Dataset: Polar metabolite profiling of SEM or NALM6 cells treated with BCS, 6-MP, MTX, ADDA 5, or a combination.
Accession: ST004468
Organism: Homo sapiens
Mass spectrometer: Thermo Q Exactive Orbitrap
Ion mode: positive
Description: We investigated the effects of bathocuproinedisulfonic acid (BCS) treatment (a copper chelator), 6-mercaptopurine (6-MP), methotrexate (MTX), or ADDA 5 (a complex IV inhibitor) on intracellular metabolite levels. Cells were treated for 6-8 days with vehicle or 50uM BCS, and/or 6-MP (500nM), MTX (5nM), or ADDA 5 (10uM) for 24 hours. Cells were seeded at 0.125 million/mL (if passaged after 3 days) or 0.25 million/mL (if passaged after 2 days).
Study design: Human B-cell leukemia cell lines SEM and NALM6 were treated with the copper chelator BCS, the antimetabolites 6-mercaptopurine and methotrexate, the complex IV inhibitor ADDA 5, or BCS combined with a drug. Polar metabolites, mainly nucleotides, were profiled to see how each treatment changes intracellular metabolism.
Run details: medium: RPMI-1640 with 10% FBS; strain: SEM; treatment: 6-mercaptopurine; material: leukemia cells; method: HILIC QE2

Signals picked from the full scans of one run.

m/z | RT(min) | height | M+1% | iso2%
424.108 | 9.44 | 2.2e5 | - | -
144.029 | 9.44 | 2.1e5 | - | -
318.093 | 9.44 | 2.1e5 | - | -
186.040 | 9.44 | 2.1e5 | - | -
350.108 | 9.44 | 2.1e5 | - | -
376.086 | 9.44 | 2.0e5 | - | -
365.118 | 9.44 | 2.0e5 | - | -
393.113 | 9.44 | 1.9e5 | - | -
136.039 | 9.44 | 1.9e5 | - | -
317.097 | 9.44 | 1.9e5 | - | -
126.019 | 9.44 | 1.8e5 | - | -
348.092 | 9.44 | 1.8e5 | - | -
143.034 | 9.44 | 1.8e5 | - | -
338.085 | 9.44 | 1.6e5 | - | -
180.113 | 9.44 | 1.5e5 | - | -
258.054 | 9.44 | 1.4e5 | - | -
274.103 | 9.46 | 1.1e6 | - | -
172.060 | 9.46 | 1.1e6 | - | -
178.071 | 9.46 | 1.0e6 | - | -
361.085 | 9.46 | 7.3e5 | - | -
289.103 | 9.46 | 4.9e5 | - | -
320.108 | 9.46 | 3.9e5 | - | -
213.048 | 9.46 | 3.7e5 | - | -
127.039 | 9.46 | 3.5e5 | - | -
261.071 | 9.46 | 3.3e5 | - | -
246.108 | 9.46 | 2.5e5 | - | -
301.066 | 9.46 | 2.3e5 | - | -
363.053 | 9.46 | 2.3e5 | - | -
400.098 | 9.46 | 2.2e5 | - | -
419.093 | 9.46 | 1.9e5 | - | -
330.081 | 9.46 | 1.7e5 | - | -
269.076 | 9.46 | 1.7e5 | - | -
508.110 | 9.49 | 6.0e5 | - | -
281.061 | 9.49 | 2.9e5 | - | -
230.113 | 9.49 | 2.2e5 | - | -
343.113 | 9.49 | 1.9e5 | - | -
117.102 | 9.49 | 1.8e5 | - | -
334.076 | 9.49 | 1.7e5 | - | -
252.107 | 9.51 | 1.5e6 | - | -
391.098 | 9.51 | 1.1e6 | - | -
355.068 | 9.51 | 6.9e5 | - | -
203.114 | 9.51 | 3.6e5 | - | -
369.053 | 9.51 | 3.3e5 | - | -
107.065 | 9.51 | 2.6e5 | - | -
547.152 | 9.51 | 2.3e5 | - | -
302.098 | 9.54 | 1.5e6 | - | -
131.034 | 9.54 | 1.0e6 | - | -
338.119 | 9.54 | 9.6e5 | - | -
85.028 | 9.54 | 6.5e5 | - | -
509.161 | 9.54 | 2.2e5 | - | -
120.044 | 9.54 | 1.7e5 | - | -
416.082 | 9.54 | 1.6e5 | - | -
241.082 | 9.56 | 9.7e5 | - | -
149.058 | 9.56 | 9.2e5 | - | -
76.039 | 9.56 | 8.8e5 | - | -
198.051 | 9.56 | 7.7e5 | - | -
232.093 | 9.56 | 4.2e5 | - | -
150.076 | 9.56 | 2.5e5 | - | -
530.037 | 9.56 | 2.0e5 | - | -
136.064 | 9.59 | 1.2e6 | - | -
130.045 | 9.59 | 9.3e5 | - | -
119.086 | 9.59 | 3.5e5 | - | -
89.055 | 9.59 | 3.1e5 | - | -
317.082 | 9.59 | 2.8e5 | - | -
147.092 | 9.59 | 1.8e5 | - | -
172.141 | 9.59 | 1.7e5 | - | -
193.061 | 9.59 | 1.4e5 | - | -
96.044 | 9.61 | 8.8e5 | - | -
184.092 | 9.61 | 6.0e5 | - | -
538.135 | 9.61 | 4.2e5 | - | -
184.098 | 9.61 | 3.9e5 | - | -
158.097 | 9.61 | 3.7e5 | - | -
174.128 | 9.61 | 3.1e5 | - | -
80.049 | 9.61 | 2.6e5 | - | -
146.165 | 9.61 | 2.5e5 | - | -
132.056 | 9.61 | 1.5e5 | - | -
126.055 | 9.64 | 3.4e5 | - | -
102.053 | 9.64 | 2.6e5 | - | -
290.240 | 9.64 | 2.0e5 | - | -
375.092 | 9.64 | 2.0e5 | - | -
115.039 | 9.64 | 1.9e5 | - | -
97.028 | 9.64 | 1.6e5 | - | -
102.091 | 9.64 | 1.6e5 | - | -
98.984 | 9.66 | 1.5e6 | - | -
216.063 | 9.66 | 7.3e5 | - | -
237.108 | 9.66 | 5.3e5 | - | -
166.063 | 9.66 | 4.1e5 | - | -
222.029 | 9.66 | 2.7e5 | - | -
306.263 | 9.66 | 2.2e5 | - | -
172.072 | 9.66 | 1.8e5 | - | -
86.096 | 9.68 | 8.9e5 | - | -
110.057 | 9.68 | 6.8e5 | - | -
389.120 | 9.68 | 6.8e5 | - | -
604.061 | 9.68 | 3.5e5 | - | -
203.102 | 9.68 | 2.6e5 | - | -
264.047 | 9.68 | 2.4e5 | - | -
388.134 | 9.68 | 2.2e5 | - | -
88.022 | 9.68 | 2.1e5 | - | -
156.065 | 9.68 | 1.6e5 | - | -
298.096 | 9.71 | 4.5e5 | - | -
166.026 | 9.71 | 4.0e5 | - | -
71.073 | 9.71 | 3.6e5 | - | -
80.973 | 9.71 | 3.6e5 | - | -
427.105 | 9.71 | 3.0e5 | - | -
516.152 | 9.71 | 2.9e5 | - | -
279.159 | 9.71 | 2.9e5 | - | -
395.160 | 9.71 | 2.5e5 | - | -
163.112 | 9.71 | 1.9e5 | - | -
89.060 | 9.71 | 1.7e5 | - | -
421.335 | 9.71 | 1.6e5 | - | -
242.126 | 9.71 | 1.5e5 | - | -
573.129 | 9.71 | 1.4e5 | - | -
199.181 | 9.73 | 1.0e6 | - | -
212.056 | 9.73 | 1.7e5 | - | -
239.149 | 9.73 | 1.4e5 | - | -
184.060 | 9.76 | 9.7e5 | - | -
517.130 | 9.76 | 1.8e5 | - | -
117.102 | 9.76 | 1.5e5 | - | -
220.082 | 9.78 | 1.5e6 | - | -
710.116 | 9.78 | 6.2e5 | 18 | -
584.145 | 9.78 | 2.7e5 | - | -
122.060 | 9.78 | 2.0e5 | - | -
433.330 | 9.78 | 1.7e5 | - | -
204.044 | 9.78 | 1.5e5 | - | -
399.249 | 9.78 | 1.4e5 | - | -
185.071 | 9.81 | 1.5e6 | - | -
88.039 | 9.81 | 1.2e6 | - | -
163.079 | 9.81 | 7.3e5 | - | -
116.034 | 9.81 | 5.8e5 | - | -
660.146 | 9.81 | 3.5e5 | - | -
345.105 | 9.81 | 2.4e5 | - | -
90.055 | 9.81 | 2.0e5 | - | -
114.091 | 9.83 | 1.2e6 | - | -
139.055 | 9.83 | 1.1e6 | - | -
691.137 | 9.83 | 5.9e5 | 32 | -
311.050 | 9.83 | 5.5e5 | - | -
428.093 | 9.83 | 4.9e5 | - | -
92.046 | 9.83 | 3.0e5 | - | -
267.061 | 9.83 | 2.2e5 | - | -
439.119 | 9.83 | 1.6e5 | - | -
245.065 | 9.83 | 1.4e5 | - | -
437.092 | 9.85 | 5.0e5 | - | -
560.078 | 9.85 | 2.6e5 | - | -
262.092 | 9.85 | 2.5e5 | - | -
188.103 | 9.85 | 2.3e5 | - | -
430.036 | 9.85 | 2.2e5 | - | -
263.049 | 9.85 | 2.0e5 | - | -
130.159 | 9.85 | 2.0e5 | - | -
159.076 | 9.85 | 1.8e5 | - | -
214.118 | 9.85 | 1.3e5 | - | -
306.075 | 9.88 | 1.4e6 | 14 | -
171.138 | 9.88 | 1.1e6 | - | -
376.098 | 9.88 | 6.6e5 | 16 | -
310.113 | 9.88 | 3.9e5 | - | -
328.124 | 9.88 | 2.4e5 | - | -
164.067 | 9.88 | 2.3e5 | - | -
530.055 | 9.88 | 2.3e5 | - | -
124.039 | 9.88 | 1.9e5 | - | -
543.026 | 9.88 | 1.7e5 | - | -
377.166 | 9.88 | 1.4e5 | - | -
304.102 | 9.88 | 1.4e5 | - | -
126.266 | 9.88 | 1.3e5 | - | -
527.051 | 9.90 | 1.5e6 | 21 | -
376.026 | 9.90 | 4.1e5 | - | -
454.119 | 9.90 | 3.9e5 | - | -
172.153 | 9.90 | 3.7e5 | - | -
441.059 | 9.90 | 3.5e5 | - | -
272.999 | 9.90 | 2.8e5 | - | -
340.989 | 9.90 | 2.7e5 | - | -
336.140 | 9.90 | 2.2e5 | - | -
150.128 | 9.90 | 2.0e5 | - | -
475.095 | 9.90 | 1.6e5 | - | -
295.102 | 9.90 | 1.6e5 | - | -
157.080 | 9.90 | 1.5e5 | - | -
212.103 | 9.90 | 1.4e5 | - | -
192.087 | 9.90 | 1.3e5 | - | -
570.129 | 9.90 | 1.3e5 | - | -
217.090 | 9.90 | 1.3e5 | - | -
261.071 | 9.93 | 1.4e6 | - | -
431.075 | 9.93 | 7.9e5 | - | -
981.142 | 9.93 | 6.2e5 | 44 | 33
154.050 | 9.93 | 5.3e5 | - | -
279.082 | 9.93 | 3.8e5 | - | -
140.011 | 9.93 | 3.3e5 | - | -
480.079 | 9.93 | 3.1e5 | - | -
163.133 | 9.93 | 1.9e5 | - | -
177.033 | 9.93 | 1.6e5 | - | -
652.052 | 9.93 | 1.4e5 | - | -
98.984 | 9.95 | 1.3e6 | - | -
413.064 | 9.95 | 9.2e5 | 14 | -
392.287 | 9.95 | 6.4e5 | - | -
315.080 | 9.95 | 4.4e5 | - | -
74.024 | 9.95 | 3.3e5 | - | -
398.082 | 9.95 | 3.0e5 | - | -
280.102 | 9.95 | 2.7e5 | - | -
150.055 | 9.95 | 2.5e5 | - | -
72.044 | 9.95 | 2.0e5 | - | -
382.145 | 9.95 | 1.9e5 | - | -
362.033 | 9.95 | 1.6e5 | - | -
129.066 | 9.95 | 1.6e5 | - | -
230.027 | 9.95 | 1.6e5 | - | -
164.055 | 9.95 | 1.4e5 | - | -
376.087 | 9.95 | 1.3e5 | - | -
216.087 | 9.98 | 1.4e6 | - | -
214.071 | 9.98 | 1.4e6 | 10 | -
397.069 | 9.98 | 9.3e5 | 24 | -
197.092 | 9.98 | 7.0e5 | - | -
162.055 | 9.98 | 6.8e5 | - | -
448.048 | 9.98 | 5.9e5 | - | -
953.153 | 9.98 | 4.8e5 | 50 | -
203.102 | 9.98 | 3.8e5 | - | -
153.066 | 9.98 | 2.8e5 | - | -
309.079 | 9.98 | 2.3e5 | - | -
134.060 | 9.98 | 1.8e5 | - | -
215.016 | 9.98 | 1.7e5 | - | -
195.003 | 9.98 | 1.5e5 | - | -
118.065 | 9.98 | 1.5e5 | - | -
346.087 | 9.98 | 1.4e5 | - | -
261.060 | 9.98 | 1.4e5 | - | -
166.062 | 10.00 | 9.0e5 | - | -
292.114 | 10.00 | 6.0e5 | - | -
198.076 | 10.00 | 5.7e5 | - | -
379.059 | 10.00 | 4.3e5 | - | -
489.114 | 10.00 | 4.3e5 | - | -
432.078 | 10.00 | 1.7e5 | - | -
180.066 | 10.02 | 1.0e6 | - | -
499.063 | 10.02 | 9.4e5 | 21 | -
602.156 | 10.02 | 3.8e5 | 48 | -
433.091 | 10.02 | 2.4e5 | - | -
649.094 | 10.02 | 2.2e5 | - | -
238.082 | 10.02 | 1.4e5 | - | -
178.050 | 10.02 | 1.4e5 | - | -
114.091 | 10.05 | 1.2e6 | - | -
277.150 | 10.05 | 4.7e5 | - | -
234.097 | 10.05 | 3.3e5 | - | -
187.024 | 10.05 | 2.0e5 | - | -
161.096 | 10.05 | 1.8e5 | - | -
143.034 | 10.05 | 1.8e5 | - | -
313.066 | 10.05 | 1.8e5 | - | -
420.318 | 10.05 | 1.5e5 | - | -
287.159 | 10.05 | 1.4e5 | - | -
494.126 | 10.05 | 1.4e5 | - | -
273.119 | 10.07 | 4.7e5 | - | -
321.054 | 10.07 | 4.3e5 | - | -
174.076 | 10.07 | 1.9e5 | - | -
239.149 | 10.07 | 1.5e5 | - | -
329.005 | 10.07 | 1.5e5 | - | -
228.232 | 10.07 | 1.5e5 | - | -
205.082 | 10.10 | 7.9e5 | - | -
215.102 | 10.10 | 6.4e5 | - | -
461.065 | 10.10 | 3.0e5 | - | -
159.113 | 10.10 | 2.4e5 | - | -
175.071 | 10.10 | 2.3e5 | - | -
285.094 | 10.10 | 1.9e5 | - | -
547.152 | 10.10 | 1.7e5 | - | -
172.133 | 10.10 | 1.4e5 | - | -
185.092 | 10.12 | 1.3e6 | - | -
245.113 | 10.12 | 9.5e5 | - | -
72.044 | 10.12 | 7.3e5 | - | -
259.092 | 10.12 | 6.0e5 | - | -
391.134 | 10.12 | 4.3e5 | - | -
302.087 | 10.12 | 3.4e5 | - | -
212.055 | 10.12 | 2.6e5 | - | -
166.050 | 10.12 | 2.6e5 | - | -
380.167 | 10.12 | 1.8e5 | - | -
263.076 | 10.12 | 1.7e5 | - | -
410.128 | 10.12 | 1.3e5 | - | -
177.087 | 10.15 | 1.4e6 | - | -
166.083 | 10.15 | 4.5e5 | - | -
798.147 | 10.15 | 2.4e5 | - | -
166.057 | 10.15 | 2.4e5 | - | -
166.095 | 10.15 | 2.3e5 | - | -
166.046 | 10.15 | 2.1e5 | - | -
166.129 | 10.15 | 1.7e5 | - | -
363.103 | 10.15 | 1.6e5 | - | -
773.151 | 10.17 | 1.0e6 | 28 | -
265.103 | 10.17 | 6.9e5 | - | -
429.059 | 10.17 | 6.8e5 | - | -
305.098 | 10.17 | 5.7e5 | - | -
158.154 | 10.17 | 5.0e5 | - | -
426.991 | 10.17 | 2.5e5 | - | -
190.050 | 10.17 | 1.8e5 | - | -
74.060 | 10.17 | 1.7e5 | - | -
450.018 | 10.17 | 1.7e5 | - | -
965.100 | 10.17 | 1.6e5 | - | -
72.044 | 10.20 | 7.9e5 | - | -
405.009 | 10.20 | 4.7e5 | - | -
385.069 | 10.20 | 4.5e5 | - | -
625.114 | 10.20 | 2.8e5 | - | -
103.039 | 10.20 | 2.3e5 | - | -
272.076 | 10.20 | 2.3e5 | - | -
652.052 | 10.20 | 2.3e5 | - | -
148.054 | 10.20 | 2.2e5 | - | -
389.118 | 10.20 | 1.3e5 | - | -
138.055 | 10.22 | 1.5e6 | - | -
615.153 | 10.22 | 3.1e5 | - | -
103.058 | 10.22 | 2.8e5 | - | -
228.050 | 10.22 | 2.2e5 | - | -
183.076 | 10.22 | 2.2e5 | - | -
380.118 | 10.22 | 2.0e5 | - | -
178.123 | 10.22 | 1.7e5 | - | -
172.141 | 10.22 | 1.6e5 | - | -
130.159 | 10.22 | 1.4e5 | - | -
374.119 | 10.22 | 1.3e5 | - | -
305.069 | 10.22 | 1.3e5 | - | -
167.068 | 10.24 | 1.2e6 | - | -
88.076 | 10.24 | 9.8e5 | - | -
630.070 | 10.24 | 9.4e5 | - | -
276.118 | 10.24 | 8.1e5 | - | -
74.024 | 10.24 | 5.9e5 | - | -
341.097 | 10.24 | 5.3e5 | 26 | -
131.034 | 10.24 | 5.1e5 | - | -
295.113 | 10.24 | 5.0e5 | - | -
545.048 | 10.24 | 4.4e5 | - | -
166.085 | 10.24 | 4.2e5 | - | -
85.028 | 10.24 | 3.4e5 | - | -
235.056 | 10.24 | 3.3e5 | - | -
487.140 | 10.24 | 3.0e5 | - | -
347.108 | 10.24 | 2.6e5 | - | -
238.092 | 10.24 | 2.5e5 | - | -
324.059 | 10.24 | 2.5e5 | - | -
258.080 | 10.24 | 2.2e5 | - | -
167.034 | 10.24 | 2.0e5 | - | -
194.066 | 10.24 | 1.8e5 | - | -
100.039 | 10.24 | 1.6e5 | - | -
350.107 | 10.24 | 1.6e5 | - | -
376.134 | 10.24 | 1.5e5 | - | -
415.080 | 10.27 | 1.3e6 | 24 | -
365.118 | 10.27 | 3.7e5 | - | -
447.070 | 10.27 | 3.2e5 | - | -
178.071 | 10.27 | 3.0e5 | - | -
179.064 | 10.27 | 2.7e5 | - | -
359.108 | 10.27 | 2.6e5 | - | -
379.097 | 10.27 | 2.5e5 | - | -
245.065 | 10.27 | 1.8e5 | - | -
146.980 | 10.27 | 1.5e5 | - | -
306.129 | 10.27 | 1.5e5 | - | -
399.250 | 10.27 | 1.4e5 | - | -
123.100 | 10.27 | 1.4e5 | - | -
303.082 | 10.29 | 1.0e6 | - | -
356.129 | 10.29 | 7.9e5 | - | -
431.093 | 10.29 | 6.9e5 | - | -
463.119 | 10.29 | 4.4e5 | - | -
287.087 | 10.29 | 3.8e5 | - | -
426.124 | 10.29 | 2.7e5 | - | -
150.128 | 10.29 | 2.6e5 | - | -
366.084 | 10.29 | 2.3e5 | - | -
166.089 | 10.29 | 2.2e5 | - | -
292.102 | 10.29 | 2.1e5 | - | -
181.061 | 10.29 | 2.0e5 | - | -
222.097 | 10.29 | 2.0e5 | - | -
491.090 | 10.29 | 2.0e5 | - | -
533.146 | 10.29 | 1.9e5 | - | -
148.067 | 10.29 | 1.8e5 | - | -
197.056 | 10.29 | 1.6e5 | - | -
189.087 | 10.29 | 1.5e5 | - | -
125.023 | 10.29 | 1.4e5 | - | -
224.076 | 10.32 | 9.1e5 | - | -
128.034 | 10.32 | 8.1e5 | - | -
156.029 | 10.32 | 7.2e5 | - | -
112.039 | 10.32 | 5.8e5 | - | -
259.056 | 10.32 | 5.7e5 | - | -
146.045 | 10.32 | 5.5e5 | - | -
386.119 | 10.32 | 4.9e5 | - | -
209.077 | 10.32 | 4.3e5 | - | -
323.108 | 10.32 | 4.2e5 | - | -
360.113 | 10.32 | 3.6e5 | - | -
129.018 | 10.32 | 3.3e5 | - | -
757.087 | 10.32 | 2.8e5 | - | -
446.092 | 10.32 | 2.7e5 | - | -
335.108 | 10.32 | 2.7e5 | - | -
144.029 | 10.32 | 2.2e5 | - | -
311.108 | 10.32 | 2.2e5 | - | -
417.113 | 10.32 | 2.0e5 | - | -
126.019 | 10.32 | 1.9e5 | - | -
460.203 | 10.32 | 1.6e5 | - | -
402.087 | 10.34 | 1.3e6 | - | -
266.087 | 10.34 | 1.3e6 | - | -
324.092 | 10.34 | 1.2e6 | - | -
451.119 | 10.34 | 1.2e6 | 16 | -
276.071 | 10.34 | 1.1e6 | 12 | -
258.060 | 10.34 | 9.6e5 | - | -
351.103 | 10.34 | 8.7e5 | 18 | 29
239.066 | 10.34 | 7.7e5 | - | -
354.102 | 10.34 | 6.1e5 | - | -
301.066 | 10.34 | 6.0e5 | - | -
248.076 | 10.34 | 5.7e5 | - | -
407.042 | 10.34 | 5.0e5 | - | -
449.104 | 10.34 | 4.8e5 | - | -
254.087 | 10.34 | 4.5e5 | - | -
433.108 | 10.34 | 4.5e5 | - | -
228.071 | 10.34 | 4.4e5 | - | -
286.055 | 10.34 | 4.0e5 | - | -
274.055 | 10.34 | 3.7e5 | - | -
251.088 | 10.34 | 3.4e5 | - | -
185.056 | 10.34 | 3.4e5 | - | -
157.013 | 10.34 | 3.2e5 | - | -
217.082 | 10.34 | 3.0e5 | - | -
215.055 | 10.34 | 2.7e5 | - | -
214.035 | 10.34 | 2.7e5 | - | -
